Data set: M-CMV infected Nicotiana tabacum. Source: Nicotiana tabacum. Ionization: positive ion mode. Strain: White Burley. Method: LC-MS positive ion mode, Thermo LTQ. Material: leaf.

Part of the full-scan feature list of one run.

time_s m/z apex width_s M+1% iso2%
41 334.8 1.7e5 2 9 -
41 307.1 9.8e4 2 9 -
41 148.1 1.8e6 3 6 -
41 356.4 1.8e5 4 - -
41 290.9 1.7e5 1 - -
41 84.0 9.5e4 2 - -
41 356.2 9.8e4 3 - -
42 205.1 1.2e6 3 11 4
42 201.3 9.3e4 3 - -
42 187.2 8.8e4 3 - -
42 350.1 8.3e4 3 15 10
42 265.1 8.1e4 2 24 -
42 198.0 5.6e5 2 10 5
42 169.1 4.2e5 2 - -
42 163.0 2.9e5 3 - -
42 309.2 9.6e4 2 - -
42 145.0 9.2e4 2 - -
43 137.0 2.6e5 3 - -
43 118.0 3.5e5 2 10 -
43 242.1 2.6e5 1 15 -
44 138.0 3.4e5 2 12 3
44 191.1 1.9e5 2 14 -
44 154.1 1.3e5 3 - -
44 160.2 7.5e4 2 - -
44 93.0 1.9e5 3 6 2
44 374.3 1.6e5 3 - -
45 433.5 8.8e4 3 - -
45 116.0 8.3e5 2 9 -
45 434.1 7.5e5 2 17 4
45 417.0 2.2e5 2 19 4
45 150.1 1.1e5 2 - -
45 86.0 3.9e5 2 9 -
45 193.0 3.5e5 4 9 -
46 255.0 9.7e4 2 - -
46 272.1 5.9e5 2 12 -
46 226.1 4.2e5 3 13 -
46 98.0 1.3e5 2 - -
47 286.1 6.1e5 3 16 3
47 224.9 1.5e5 2 - -
48 118.0 1.5e5 2 - -
48 274.2 8.4e4 2 23 11
48 210.1 3.0e6 2 9 2
48 242.0 3.3e5 6 8 5
48 131.1 2.7e5 2 16 -
48 184.0 1.0e5 2 - -
49 175.1 1.8e5 2 14 -
49 360.1 3.4e5 2 14 5
49 174.2 1.0e5 2 - -
50 335.1 1.8e5 2 14 -
50 255.1 6.8e5 2 13 2
50 277.3 1.0e5 2 - -
50 168.0 9.3e4 4 - -
50 90.9 8.0e4 22 - -
51 144.1 4.0e5 2 - -
51 150.1 2.1e5 2 - -
52 272.2 1.4e5 2 14 -
52 172.1 1.2e5 2 - -
52 102.0 4.0e5 2 8 -
52 84.0 4.0e5 2 10 -
52 330.2 9.8e4 2 11 -
53 152.0 3.0e6 2 6 -
53 135.0 4.1e5 3 - -
53 322.0 1.8e5 4 20 -
55 136.0 5.5e6 2 7 -
57 146.0 3.2e5 2 9 -
58 118.0 2.5e6 2 7 1
58 244.1 3.0e5 2 13 -
59 130.1 1.1e5 4 - -
60 256.1 5.0e5 2 14 3
60 242.1 8.8e4 2 - -
61 219.2 9.1e4 4 - -
63 168.1 4.0e5 2 - -
63 132.1 2.2e5 2 - -
65 170.0 5.3e6 2 10 1
65 339.0 2.1e5 2 26 4
66 149.1 1.4e6 2 11 -
67 240.2 4.3e5 2 16 -
67 153.0 2.3e7 2 6 5
67 304.8 1.1e6 2 11 9
68 304.2 2.0e5 2 - -
68 150.0 3.6e5 2 14 -
69 114.0 9.5e4 2 - -
70 195.1 9.0e4 2 24 -
70 163.0 5.0e7 2 12 1
70 324.7 1.9e6 2 15 1
70 360.9 2.2e5 2 - -
71 235.9 8.8e4 5 - -
72 93.0 6.3e5 4 5 1
76 210.0 2.1e6 5 8 2
76 193.0 2.0e5 6 - -
76 401.7 1.9e5 2 11 4
76 144.1 9.9e4 2 - -
76 438.0 1.4e5 6 28 -
77 222.1 2.6e5 3 13 11
77 202.2 7.6e5 2 14 -
79 124.0 3.1e5 2 7 -
79 256.2 8.1e4 2 19 -
79 179.1 5.6e5 2 17 -
79 332.3 2.1e5 1 19 5
79 357.2 1.1e5 2 17 10
79 338.9 8.2e4 1 - -
79 161.0 7.1e6 2 12 -
79 320.9 1.7e5 3 33 -
79 233.9 1.2e5 2 18 -
79 147.0 1.1e5 3 - -
79 439.0 8.1e4 2 - -
80 130.1 1.0e5 3 - -
82 186.1 6.6e6 2 10 2
82 371.0 7.2e5 2 24 7
82 138.0 2.2e6 1 10 1
82 182.1 6.4e5 2 10 -
82 367.1 1.4e5 2 25 7
82 323.1 9.7e4 1 - -
83 430.0 1.9e5 2 24 6
83 245.0 7.9e5 2 10 -
83 261.9 1.2e5 2 16 -
83 488.2 1.1e5 2 - -
84 599.6 1.1e5 2 33 -
85 96.1 3.0e5 4 - -
85 256.1 2.3e5 2 13 6
85 136.0 1.3e5 2 - -
87 205.0 2.6e5 2 14 -
87 95.6 1.3e5 6 - -
87 168.1 8.2e4 2 - -
87 91.0 7.8e4 18 - -
88 166.1 1.3e5 2 - -
88 176.1 1.1e5 2 18 -
89 132.0 1.9e6 2 8 1
90 268.1 9.7e4 2 - -
92 348.2 1.4e5 2 13 -
92 135.0 2.8e7 2 6 1
92 269.0 1.6e6 2 12 2
92 268.3 2.1e5 2 - -
92 208.0 1.2e5 2 - -
92 413.1 7.5e4 2 23 -
93 132.1 2.7e6 2 8 -
93 266.0 2.6e5 2 19 -
93 284.1 2.0e5 2 16 -
95 168.1 1.8e5 2 - -
95 375.2 8.8e4 2 19 7
96 126.1 1.5e5 2 17 -
98 91.0 8.8e4 10 - -
99 169.1 2.5e5 2 13 -
99 237.6 3.8e5 2 - -
99 474.4 2.1e5 2 28 5
99 238.3 1.2e5 2 - -
99 96.1 4.8e5 13 - -
99 88.1 1.2e5 2 - -
101 270.0 1.3e5 2 15 -
102 328.1 9.2e4 2 15 -
103 88.0 1.0e7 2 6 -
103 160.9 1.4e5 3 14 -
106 789.6 1.4e5 2 43 14
106 270.0 2.4e5 1 13 -
106 282.1 1.7e5 3 17 -
108 96.1 5.9e5 3 - -
108 789.6 1.2e5 2 41 15
109 220.1 6.2e5 2 10 7
109 236.9 1.1e5 3 - -
112 627.6 2.2e5 2 34 10
112 185.1 7.4e4 2 - -
113 178.1 1.3e5 2 - -
114 96.1 6.5e5 4 - -
114 174.2 6.9e6 2 10 1
114 173.2 3.6e6 2 - -
114 172.2 2.6e6 2 - -
114 171.2 8.1e5 2 - -
114 347.1 3.2e5 2 17 5
114 346.1 3.0e5 2 - -
114 345.1 2.8e5 2 - -
114 344.2 1.8e5 2 - -
114 343.2 8.2e4 2 - -
115 243.3 1.7e5 2 - -
115 627.6 1.7e5 2 36 11
115 166.0 7.2e6 2 11 1
115 330.4 1.1e5 2 - -
115 332.0 9.6e4 2 17 -
115 188.1 7.9e4 2 - -
116 225.2 7.7e4 3 21 -
118 219.2 9.9e4 2 - -
120 122.0 7.7e6 2 9 -
120 242.9 1.6e5 2 20 -
120 195.0 1.5e5 3 - -
120 400.0 8.2e4 3 27 -
121 182.1 1.0e5 2 - -
123 203.1 1.0e5 2 - -
123 184.0 9.6e4 2 - -
124 316.3 1.2e5 2 32 -
124 182.1 1.1e5 2 - -
126 220.1 5.7e5 2 11 3
126 242.1 7.8e4 2 16 -
128 250.2 1.3e5 2 28 -
129 448.4 2.4e5 2 21 5
129 229.0 7.6e4 2 - -
130 391.3 1.3e5 3 23 5
131 280.2 1.2e5 3 20 -
133 319.3 2.0e5 2 20 4
134 298.1 8.9e4 2 - -
135 161.0 2.6e5 2 15 -
135 387.1 1.6e5 2 20 8
